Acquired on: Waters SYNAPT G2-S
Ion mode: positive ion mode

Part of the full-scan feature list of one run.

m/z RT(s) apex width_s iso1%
174.076 426 4.9e2 6 -
249.123 427 2.1e3 15 -
180.102 427 9.1e2 16 -
267.659 427 8.6e2 16 -
128.107 427 6.6e2 15 -
110.096 427 6.3e2 4 -
267.737 427 6.0e2 14 -
208.027 427 6.0e2 5 -
684.212 427 6.0e2 6 -
267.449 427 5.6e2 6 -
267.495 427 4.9e2 14 -
626.312 428 1.1e3 18 -
267.673 428 8.1e2 7 -
267.572 428 6.5e2 16 -
684.200 428 5.9e2 41 -
190.017 428 4.9e2 4 -
370.073 428 4.8e2 5 -
267.506 428 4.0e2 5 -
327.155 430 1.7e3 6 21
219.047 430 5.4e2 6 -
370.100 430 5.1e2 6 -
242.103 430 4.8e2 6 -
276.106 430 4.8e2 12 -
269.111 430 4.7e2 18 -
257.114 430 4.4e2 15 -
172.071 430 4.2e2 14 -
596.302 431 1.2e3 7 23
585.285 431 1.0e3 15 39
234.097 431 9.3e2 6 -
304.150 431 7.4e2 16 -
388.161 431 7.4e2 4 -
485.234 431 6.1e2 9 -
358.184 431 5.9e2 13 -
238.107 431 5.8e2 5 -
240.085 431 5.7e2 4 -
204.087 431 5.3e2 18 -
253.118 431 4.9e2 20 -
203.102 431 4.7e2 7 -
282.143 431 4.7e2 7 -
318.129 431 4.6e2 7 -
